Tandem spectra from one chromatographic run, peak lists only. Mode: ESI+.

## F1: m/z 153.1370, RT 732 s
≤ 25 %: 151.116,137.117,135.015,125.111,123.101,123.073,122.080,111.091,106.067,106.024
> 25 %: 153.135

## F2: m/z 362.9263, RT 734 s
≤ 25 %: 361.200,361.161,360.271,338.021,334.187,320.197,266.185,249.009,233.107,226.935,173.104,164.881,163.128
> 25 %: 158.962

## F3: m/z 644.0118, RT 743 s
≤ 25 %: 601.982,549.534,542.644,507.424,501.200,499.698,451.763,442.014,416.940,397.445,388.829,357.802,343.969,334.136,328.936,272.145,260.854,249.044,243.890,200.036,191.019
> 25 %: 644.016

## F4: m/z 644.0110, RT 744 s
≤ 25 %: 489.148,482.669,466.934,451.783,432.231,410.806,373.790,361.801,328.892,309.955,289.013,277.273,276.847,250.893,246.867,239.029,177.114,171.868,158.921,147.037,131.858
> 25 %: 644.018

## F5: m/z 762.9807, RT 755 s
≤ 25 %: 739.963,725.938,723.923,722.930,721.890,705.984,696.982,678.975,678.028,675.959,622.026,564.034,540.015,477.993,469.137,415.948,230.892,228.902
> 25 %: 721.955,695.984,677.971,602.025

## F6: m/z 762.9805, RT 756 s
≤ 25 %: 740.979,722.952,719.959,705.977,696.962,693.957,679.949,675.979,637.958,610.933,603.009,582.013,289.947,172.872,125.990
> 25 %: 739.969,721.951,695.972,678.961,677.957,602.019,540.009

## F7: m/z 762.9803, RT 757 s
≤ 25 %: 739.961,713.995,694.941,678.956,622.045,617.947,564.071,564.022,552.463,539.996,492.841,477.997,469.797,455.992,333.937,314.885,285.945,230.892
> 25 %: 721.952,695.970,677.969,602.025

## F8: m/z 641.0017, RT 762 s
≤ 25 %: 596.997,542.838,537.622,536.959,478.132,476.933,366.794,274.952
> 25 %: 622.027,603.018,602.023,564.885,557.440,506.782,483.788,474.752,474.207,406.764,369.847,334.808,266.922,152.946

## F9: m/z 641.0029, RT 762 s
> 25 %: 622.025,608.658,603.031,602.017,597.984,518.014,509.894,500.683,490.746,476.193,434.737,429.714,421.001,419.135,417.851,406.810,391.987,336.949,331.710,315.799,274.861,206.933

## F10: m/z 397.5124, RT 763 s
≤ 25 %: 393.962,371.965,353.965,338.984,328.986,318.969,311.944,297.974,290.926,277.956,270.916,269.952,255.979,226.971,188.916,170.022,151.983,144.970,131.971,113.969
> 25 %: 133.967,115.958

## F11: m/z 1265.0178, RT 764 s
≤ 25 %: 1187.402,1061.582,869.952,866.860,852.069,851.693,793.099,739.922,737.969,729.927,721.945,645.022,637.771,623.031,622.030,604.639,603.868,580.664,476.124,304.907,248.908
> 25 %: 644.009

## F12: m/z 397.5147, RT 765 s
≤ 25 %: 393.955,357.992,352.935,347.995,347.002,338.009,332.021,325.811,316.979,313.944,312.940,307.986,298.967,267.938,228.844,224.956,175.978,136.948,131.975,113.962
> 25 %: 133.967,115.957

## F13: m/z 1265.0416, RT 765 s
≤ 25 %: 1075.433,992.879,963.360,952.531,930.370,918.487,739.980,721.950,685.898,647.028,646.010,645.076,634.140,622.021,531.417,356.904,322.085,248.905,215.939,187.897
> 25 %: 645.014,644.011

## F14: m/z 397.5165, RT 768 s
≤ 25 %: 393.987,393.962,374.945,373.964,359.009,351.953,339.992,336.988,328.978,316.986,311.958,308.982,298.981,294.978,277.966,260.979,246.834,232.926,193.024,113.964
> 25 %: 133.967,115.963

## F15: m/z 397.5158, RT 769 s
≤ 25 %: 393.972,373.955,352.943,337.986,331.213,330.945,328.960,318.974,316.999,315.978,298.966,297.975,289.971,282.127,277.966,274.945,273.970,131.973,113.964,105.032
> 25 %: 133.971,115.959

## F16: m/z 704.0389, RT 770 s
≤ 25 %: 686.016,679.959,645.022,619.944,608.838,602.041,555.674,553.334,540.041,520.645,519.004,513.710,505.593,484.755,477.991,472.968,451.694,404.802,364.808,266.929,248.920
> 25 %: 644.015

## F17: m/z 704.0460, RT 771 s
≤ 25 %: 666.494,663.432,645.025,643.907,623.047,622.017,602.062,602.018,540.641,540.020,512.847,501.747,493.693,480.732,447.205,355.872,346.832,289.968,278.985,221.862,178.895
> 25 %: 644.009

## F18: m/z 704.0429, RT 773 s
≤ 25 %: 690.067,652.044,645.929,645.091,644.953,644.091,643.927,622.004,618.739,608.750,586.717,578.596,560.582,548.283,535.714,527.020,470.757,324.933,309.866,230.883,180.007
> 25 %: 644.008

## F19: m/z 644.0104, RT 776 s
≤ 25 %: 523.004,145.022
> 25 %: 638.000,622.050,602.993,602.016,601.929,600.075,581.999,577.950,562.070,559.929,538.963,523.118,517.956,480.009,411.909,353.956,351.949,331.946,320.825,284.080

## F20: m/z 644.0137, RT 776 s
≤ 25 %: 640.998,622.079,622.008,603.065,602.106,582.034,553.994,549.144,548.620,538.036,512.769,510.708,482.862,479.556,473.962,455.974,438.969,352.959,248.989,186.963
> 25 %: 644.010,602.020

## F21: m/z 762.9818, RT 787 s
≤ 25 %: 719.950,696.964,678.939,676.014,675.964,637.947,637.711,540.038,525.487,518.003,477.984,381.876,319.992,293.889,139.053,122.962
> 25 %: 739.961,722.952,721.953,695.965,677.955,602.023

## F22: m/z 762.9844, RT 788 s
≤ 25 %: 722.985,722.954,705.982,635.839,622.031,621.983,611.941,592.623,566.028,540.012,477.988,455.991,437.023,393.966,270.981,140.074
> 25 %: 739.964,721.959,695.969,678.965,677.965,602.023

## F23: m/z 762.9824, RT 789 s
≤ 25 %: 739.962,722.995,722.851,719.963,693.991,689.972,678.990,675.991,656.951,655.969,639.143,603.011,476.003,373.955,288.919,186.962
> 25 %: 721.945,695.981,677.969,675.949,602.022,540.003

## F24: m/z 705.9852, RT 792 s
≤ 25 %: 693.574,685.985,678.019,645.013,643.962,640.012,622.047,617.968,603.040,603.004,588.612,556.685,537.999,535.858,477.182,445.195,412.163,134.992
> 25 %: 705.989,644.016,602.023

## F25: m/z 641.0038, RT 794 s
≤ 25 %: 637.975,630.993,604.005,603.008,583.033,561.951,552.713,518.018,517.987,455.996,455.867,454.989,453.806,441.867,332.935,331.996,212.821
> 25 %: 602.028

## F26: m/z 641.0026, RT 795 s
≤ 25 %: 622.018,612.008,604.085,603.037,587.368,582.997,582.018,554.642,547.682,541.989,539.982,538.010,533.846,533.601,469.824,448.883,432.179,341.248,282.839,242.000,204.959
> 25 %: 602.017

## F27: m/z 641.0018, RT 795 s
≤ 25 %: 641.001,638.024,603.051,603.012,583.019,581.993,563.661,562.009,540.978,504.734,481.062,395.971,376.819,374.732,311.944,289.977,270.004
> 25 %: 602.041,602.001,299.988

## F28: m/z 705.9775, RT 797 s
≤ 25 %: 686.969,685.980,677.979,643.955,621.979,602.075,600.992,595.959,589.710,500.860,498.672,493.112,484.724,469.745,440.904,432.964,306.975,233.928
> 25 %: 705.984,645.002,644.009,602.020

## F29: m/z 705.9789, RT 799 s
≤ 25 %: 687.065,685.957,659.993,646.026,645.010,643.155,623.996,622.026,601.894,582.008,539.992,504.850,483.717,403.935,389.339,295.002,158.960
> 25 %: 705.987,644.016,602.036

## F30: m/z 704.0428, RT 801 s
≤ 25 %: 685.887,679.999,677.981,645.039,644.949,639.990,619.979,599.935,573.974,570.680,558.731,536.756,534.149,410.778,406.927,299.043,265.861,246.929
> 25 %: 685.997,644.013,603.041,602.012

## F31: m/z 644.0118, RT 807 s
≤ 25 %: 639.959,620.978,602.039,602.000,582.041,538.019,523.010,520.659,505.168,489.706,475.989,455.982,455.041,386.947,370.009,350.749,248.980,169.007
> 25 %: 644.014

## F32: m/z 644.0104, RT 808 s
≤ 25 %: 640.003,622.013,621.967,603.949,603.029,572.022,557.998,547.218,540.986,540.006,519.018,487.819,480.990,479.992,417.757,393.977,373.965,353.978,301.951,274.829
> 25 %: 644.014,602.030

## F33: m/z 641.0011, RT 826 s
≤ 25 %: 622.014,603.007,601.963,582.031,581.993,571.717,543.277,540.040,540.010,538.822,518.025,513.888,474.758,458.994,456.014,372.962,331.988,311.940,301.197,272.931
> 25 %: 640.998,602.025

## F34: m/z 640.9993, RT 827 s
≤ 25 %: 620.945,620.024,617.967,604.816,603.023,602.303,562.027,561.111,544.755,540.017,492.864,477.998,477.820,426.382,386.685,359.238,302.701
> 25 %: 602.022

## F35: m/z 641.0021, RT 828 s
≤ 25 %: 641.003,620.986,617.977,603.031,602.965,597.974,581.996,576.056,540.010,531.730,528.917,520.026,518.012,480.763,480.137,432.826,402.860,280.983,106.969
> 25 %: 602.021

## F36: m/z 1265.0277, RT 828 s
≤ 25 %: 1137.530,1055.400,894.635,852.182,852.043,810.580,660.840,646.010,645.160,644.997,644.114,644.082,634.619,622.008,621.969,603.641,477.779,400.152,285.005,282.013,180.063
> 25 %: 644.011

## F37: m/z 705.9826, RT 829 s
≤ 25 %: 686.001,677.985,645.009,644.090,622.023,618.307,617.971,603.998,582.013,562.018,537.997,522.757,517.927,468.759,453.980,453.832,441.838,384.897,326.810,218.938
> 25 %: 644.011,602.021

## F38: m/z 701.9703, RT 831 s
≤ 25 %: 685.960,677.983,645.022,644.952,643.911,602.015,582.027,518.732,455.998,214.918
> 25 %: 644.000

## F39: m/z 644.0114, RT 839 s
≤ 25 %: 642.012,639.978,622.032,601.944,583.005,582.009,546.719,534.710,520.013,518.005,501.996,469.096,455.990,414.933,310.989,310.933,309.983,254.928,230.858
> 25 %: 644.009,603.034,602.021

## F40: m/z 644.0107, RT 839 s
≤ 25 %: 641.981,639.969,639.010,637.956,630.994,622.047,618.878,604.033,603.026,597.960,582.011,539.997,518.006,489.871,455.996,364.051,352.941,329.958,270.003,122.003
> 25 %: 644.011,602.018

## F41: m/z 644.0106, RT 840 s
≤ 25 %: 639.981,604.011,603.018,601.960,574.877,542.001,540.182,538.024,520.015,496.004,478.974,455.988,413.874,396.806,393.975,373.982,288.931,254.917,237.980
> 25 %: 644.017,602.024,582.017

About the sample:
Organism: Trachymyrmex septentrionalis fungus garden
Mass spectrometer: maXis
Sample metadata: latitude and longitude as deposited: 33.08 N, 81.77 W; method: reverse phase C18, ESI positive, maXis Q-TOF; material: fungus garden; extract: dichloromethane-methanol 2:1
Dataset: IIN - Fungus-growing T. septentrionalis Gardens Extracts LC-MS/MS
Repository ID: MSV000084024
